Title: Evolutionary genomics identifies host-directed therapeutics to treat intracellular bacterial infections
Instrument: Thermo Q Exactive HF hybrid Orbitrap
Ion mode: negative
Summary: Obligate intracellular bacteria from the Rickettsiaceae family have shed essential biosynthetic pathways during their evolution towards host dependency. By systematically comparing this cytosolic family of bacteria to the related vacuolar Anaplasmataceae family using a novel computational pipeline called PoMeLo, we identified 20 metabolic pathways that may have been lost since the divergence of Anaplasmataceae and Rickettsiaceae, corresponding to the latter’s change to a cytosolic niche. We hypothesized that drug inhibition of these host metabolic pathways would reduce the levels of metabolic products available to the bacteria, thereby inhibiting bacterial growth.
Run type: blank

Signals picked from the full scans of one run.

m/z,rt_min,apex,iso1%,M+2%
224.827,3.39,4.8e4,-,-
156.037,3.40,1.6e5,-,-
263.110,3.40,1.2e5,-,-
299.829,3.40,8.3e4,-,-
241.128,3.40,8.1e4,-,-
272.952,3.40,6.9e4,-,-
306.994,3.40,5.7e4,-,-
158.034,3.40,5.6e4,-,-
265.991,3.41,2.5e5,-,-
134.014,3.41,1.5e5,-,-
301.826,3.42,7.3e4,-,-
160.935,3.42,2.2e5,-,-
120.056,3.42,9.8e4,-,-
98.025,3.42,6.7e4,-,-
282.981,3.42,5.9e4,-,-
180.016,3.42,5.2e4,-,-
120.035,3.43,2.1e5,-,-
72.993,3.43,6.9e4,-,-
181.072,3.44,8.3e4,-,-
100.004,3.44,5.9e4,-,-
293.176,3.45,4.8e4,-,-
120.064,3.45,1.8e5,-,-
120.067,3.45,6.5e4,-,-
264.011,3.45,5.5e4,-,-
91.019,3.46,1.8e5,-,-
120.084,3.46,1.7e5,-,-
232.074,3.47,6.5e4,-,-
310.017,3.48,6.7e4,-,-
93.046,3.52,1.1e5,-,-
112.965,3.52,5.5e4,-,-
91.008,3.53,5.3e4,-,-
91.019,3.54,2.1e5,-,-
203.035,3.54,2.6e5,-,-
177.038,3.54,1.1e5,-,-
116.024,3.56,6.9e4,-,-
202.038,3.56,1.8e5,-,-
133.051,3.56,7.3e4,-,-
138.039,3.56,5.1e4,-,-
159.028,3.57,1.2e5,-,-
237.005,3.58,1.2e5,-,-
204.037,3.58,4.9e4,-,-
387.009,3.58,4.7e4,-,-
140.986,3.58,1.8e5,-,-
132.035,3.58,1.0e5,-,-
158.031,3.58,6.6e4,-,-
133.012,3.58,5.5e4,-,-
148.980,3.58,5.4e4,-,-
133.031,3.60,4.4e5,-,-
160.030,3.60,1.5e5,-,-
205.033,3.60,8.8e4,-,-
178.038,3.60,6.1e4,-,-
176.042,3.60,5.8e4,-,-
195.049,3.60,5.4e4,-,-
235.045,3.60,5.3e4,-,-
288.986,3.60,5.2e4,-,-
161.026,3.61,5.6e5,-,-
232.975,3.61,3.1e5,-,-
278.981,3.61,1.6e5,-,-
179.034,3.61,9.2e4,-,-
112.964,3.61,6.3e4,-,-
188.949,3.62,6.6e5,-,-
114.024,3.62,4.9e5,-,-
135.027,3.62,1.8e5,-,-
239.004,3.62,1.7e5,-,-
192.998,3.62,1.4e5,-,-
119.947,3.62,7.0e4,-,-
125.873,3.62,5.5e4,-,-
186.045,3.62,2.8e5,8,26
91.020,3.62,2.1e5,-,-
91.029,3.62,1.6e5,-,-
231.967,3.62,1.3e5,-,-
180.917,3.62,1.3e5,-,-
271.021,3.62,4.7e4,-,-
236.009,3.63,6.7e4,-,-
216.894,3.64,8.4e4,-,-
211.009,3.64,6.9e4,-,-
323.006,3.64,5.9e4,-,-
178.920,3.65,4.4e5,-,-
99.926,3.65,1.8e5,-,-
229.952,3.65,1.3e5,-,-
217.012,3.65,5.8e4,-,-
205.939,3.65,5.5e4,-,-
144.959,3.66,1.4e5,-,-
92.928,3.66,7.3e4,-,-
146.983,3.68,1.7e5,-,-
227.059,3.68,5.2e4,-,-
213.889,3.68,2.4e5,-,-
140.986,3.68,1.9e5,-,-
174.002,3.68,1.0e5,-,-
171.947,3.69,4.7e5,-,-
215.886,3.69,1.6e5,-,-
214.897,3.69,1.1e5,-,-
234.955,3.69,7.2e4,-,-
243.968,3.70,3.3e5,-,-
201.038,3.70,3.1e5,-,-
157.012,3.70,2.6e5,-,-
135.011,3.70,2.5e5,-,-
233.947,3.70,6.5e4,-,-
253.011,3.70,5.1e4,-,-
134.031,3.70,4.8e4,-,-
